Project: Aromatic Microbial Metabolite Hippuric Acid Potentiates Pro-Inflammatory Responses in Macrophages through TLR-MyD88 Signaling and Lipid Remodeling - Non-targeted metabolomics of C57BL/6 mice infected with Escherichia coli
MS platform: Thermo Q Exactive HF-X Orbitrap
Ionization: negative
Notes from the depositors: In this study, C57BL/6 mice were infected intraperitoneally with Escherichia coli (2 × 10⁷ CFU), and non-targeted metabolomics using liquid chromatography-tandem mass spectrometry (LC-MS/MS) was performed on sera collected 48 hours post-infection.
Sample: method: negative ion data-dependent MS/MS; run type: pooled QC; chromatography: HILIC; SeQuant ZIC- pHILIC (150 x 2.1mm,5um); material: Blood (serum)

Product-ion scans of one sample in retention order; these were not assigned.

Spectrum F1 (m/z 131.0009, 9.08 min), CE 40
	62.964 <100>
	78.959 <5>
	80.975 <29>
	114.020 <4>
	131.001 <6>

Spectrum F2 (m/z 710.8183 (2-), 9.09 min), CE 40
	111.005 <5>
	116.072 <6>
	117.478 <6>
	127.051 <30>
	129.103 <5>
	141.067 <6>
	146.418 <5>
	166.063 <6>
	184.073 <27>
	233.618 <5>
	246.111 <10>
	398.170 <11>
	411.328 <5>
	529.746 <5>
	578.253 <10>
	701.815 <48>
	710.821 <100>

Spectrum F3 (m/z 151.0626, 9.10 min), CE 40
	106.070 <100>
	133.053 <46>
	136.017 <31>
	151.063 <34>

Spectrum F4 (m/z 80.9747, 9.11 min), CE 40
	62.964 <5>
	78.959 <100>
	80.975 <83>

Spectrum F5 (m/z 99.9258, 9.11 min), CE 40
	83.812 <2>
	93.716 <2>
	99.926 <100>

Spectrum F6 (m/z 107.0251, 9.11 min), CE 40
	90.923 <85>
	107.025 <100>

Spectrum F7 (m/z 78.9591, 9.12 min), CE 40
	55.307 <1>
	76.698 <1>
	78.959 <100>

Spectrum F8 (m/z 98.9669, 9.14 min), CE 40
	54.419 <98>
	59.621 <86>
	61.983 <88>
	65.157 <87>
	89.000 <100>

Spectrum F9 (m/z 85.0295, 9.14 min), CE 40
	85.030 <100>

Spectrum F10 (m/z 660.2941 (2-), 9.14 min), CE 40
	92.616 <13>
	107.486 <11>
	124.302 <12>
	127.051 <31>
	145.062 <30>
	165.554 <14>
	246.466 <12>
	578.255 <27>
	642.281 <15>
	651.289 <61>
	660.290 <100>
	1136.382 <14>

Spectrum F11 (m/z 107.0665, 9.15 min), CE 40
	79.917 <31>
	90.924 <42>
	102.902 <30>
	107.066 <100>

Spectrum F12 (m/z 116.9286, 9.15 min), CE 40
	100.926 <100>
	101.924 <8>

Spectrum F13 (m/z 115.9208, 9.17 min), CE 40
	99.926 <34>
	115.921 <100>

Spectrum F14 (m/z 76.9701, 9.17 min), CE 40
	59.967 <3>
	59.985 <1>
	76.970 <100>

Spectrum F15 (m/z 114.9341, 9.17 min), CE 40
	71.050 <2>
	97.931 <28>
	114.934 <100>

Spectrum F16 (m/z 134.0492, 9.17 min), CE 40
	52.892 <20>
	68.031 <18>
	81.823 <19>
	88.181 <20>
	109.161 <21>
	116.921 <33>
	128.483 <20>
	134.049 <100>

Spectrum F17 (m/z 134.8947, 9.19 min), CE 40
	99.926 <7>
	107.050 <4>
	134.895 <100>

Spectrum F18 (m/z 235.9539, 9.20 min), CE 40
	61.988 <100>
	191.850 <6>
	221.151 <28>

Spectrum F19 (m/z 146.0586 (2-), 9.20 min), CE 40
	52.597 <8>
	89.871 <8>
	96.277 <7>
	102.056 <100>
	105.697 <8>
	128.035 <32>
	229.793 <8>

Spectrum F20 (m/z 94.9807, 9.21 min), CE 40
	77.970 <100>

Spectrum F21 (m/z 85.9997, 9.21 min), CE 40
	62.524 <4>
	86.000 <100>

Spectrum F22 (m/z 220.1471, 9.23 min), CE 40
	99.045 <1>
	116.928 <1>
	148.053 <8>
	205.124 <29>
	220.147 <100>

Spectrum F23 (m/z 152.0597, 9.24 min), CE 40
	107.067 <100>
	122.037 <6>
	134.049 <53>
	152.060 <39>

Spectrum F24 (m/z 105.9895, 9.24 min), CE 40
	59.996 <100>
	78.959 <7>
	105.989 <11>

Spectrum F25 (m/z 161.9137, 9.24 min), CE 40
	115.921 <100>
	161.914 <16>

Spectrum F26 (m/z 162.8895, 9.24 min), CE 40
	78.959 <100>
	80.975 <21>
	116.921 <6>

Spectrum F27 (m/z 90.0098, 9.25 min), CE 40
	56.618 <2>
	57.205 <2>
	58.354 <2>
	90.010 <100>

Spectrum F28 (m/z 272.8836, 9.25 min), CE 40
	116.929 <100>
	272.884 <34>

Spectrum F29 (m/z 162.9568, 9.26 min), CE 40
	78.959 <100>
	80.975 <28>

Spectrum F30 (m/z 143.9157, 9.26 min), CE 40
	94.090 <18>
	99.926 <100>

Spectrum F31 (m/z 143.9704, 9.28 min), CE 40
	60.381 <14>
	75.631 <15>
	77.123 <13>
	87.407 <13>
	99.926 <100>
	140.373 <15>

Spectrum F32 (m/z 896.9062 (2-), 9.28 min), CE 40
	127.051 <15>
	128.035 <7>
	131.082 <12>
	153.031 <4>
	155.610 <4>
	173.104 <6>
	184.073 <7>
	209.798 <4>
	241.095 <4>
	264.065 <9>
	282.074 <11>
	554.268 <5>
	687.009 <4>
	828.869 <5>
	868.276 <5>
	878.892 <16>
	887.901 <78>
	888.398 <7>
	896.907 <100>

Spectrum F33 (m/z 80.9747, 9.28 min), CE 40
	62.964 <6>
	78.959 <100>
	80.975 <85>

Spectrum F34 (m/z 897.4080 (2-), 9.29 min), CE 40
	127.052 <29>
	128.035 <13>
	131.083 <14>
	141.067 <6>
	184.073 <9>
	186.160 <6>
	229.105 <7>
	241.093 <6>
	264.064 <20>
	282.073 <16>
	554.269 <9>
	779.878 <6>
	878.896 <16>
	879.393 <18>
	887.904 <44>
	888.219 <9>
	888.403 <95>
	888.902 <8>
	897.407 <100>
	1739.723 <6>

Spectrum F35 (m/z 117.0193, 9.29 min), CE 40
	99.926 <100>

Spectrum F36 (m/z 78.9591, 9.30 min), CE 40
	78.959 <100>

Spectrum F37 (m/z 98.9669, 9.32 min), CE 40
	66.233 <100>
	73.265 <95>

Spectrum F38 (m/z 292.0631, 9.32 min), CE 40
	78.959 <13>
	80.975 <100>
	274.827 <6>
	292.062 <5>

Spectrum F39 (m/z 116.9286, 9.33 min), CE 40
	100.926 <100>

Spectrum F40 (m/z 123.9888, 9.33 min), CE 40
	79.957 <100>
	94.030 <31>
	96.046 <38>
	109.017 <19>

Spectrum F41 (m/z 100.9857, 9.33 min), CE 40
	59.014 <28>
	73.030 <100>

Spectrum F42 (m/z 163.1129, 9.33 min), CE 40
	78.959 <100>
	80.975 <73>
	163.113 <7>

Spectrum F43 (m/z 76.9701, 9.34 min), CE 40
	59.967 <2>
	59.985 <1>
	76.970 <100>

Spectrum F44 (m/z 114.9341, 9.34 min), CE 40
	59.014 <5>
	71.050 <2>
	97.931 <34>
	114.934 <100>

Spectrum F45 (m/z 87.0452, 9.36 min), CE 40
	78.959 <78>
	87.045 <100>

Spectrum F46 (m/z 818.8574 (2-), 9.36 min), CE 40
	113.036 <6>
	124.041 <6>
	127.052 <36>
	128.036 <19>
	141.067 <11>
	157.077 <6>
	166.063 <9>
	184.074 <14>
	229.101 <9>
	240.136 <7>
	264.063 <20>
	282.075 <6>
	287.142 <6>
	304.250 <6>
	398.171 <17>
	485.215 <6>
	492.226 <5>
	788.342 <13>
	800.854 <9>
	801.350 <17>
	809.852 <33>
	810.354 <100>
	810.849 <9>
	818.857 <26>
	986.122 <7>
	1438.437 <6>

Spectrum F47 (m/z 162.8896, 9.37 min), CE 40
	78.959 <100>

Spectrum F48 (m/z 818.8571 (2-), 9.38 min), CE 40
	116.072 <7>
	124.040 <5>
	127.051 <25>
	128.036 <15>
	141.067 <5>
	166.062 <7>
	184.073 <14>
	186.124 <6>
	227.997 <5>
	264.063 <14>
	282.075 <7>
	398.169 <11>
	787.837 <11>
	800.845 <15>
	809.853 <100>
	810.351 <10>
	818.856 <95>

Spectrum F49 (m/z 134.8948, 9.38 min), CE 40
	93.035 <5>
	99.926 <5>
	107.050 <4>
	134.895 <100>

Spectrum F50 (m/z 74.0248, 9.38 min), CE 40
	72.517 <1>
	74.025 <100>

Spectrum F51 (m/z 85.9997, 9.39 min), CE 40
	50.349 <3>
	55.928 <3>
	59.094 <3>
	65.365 <3>
	69.688 <3>
	86.000 <100>
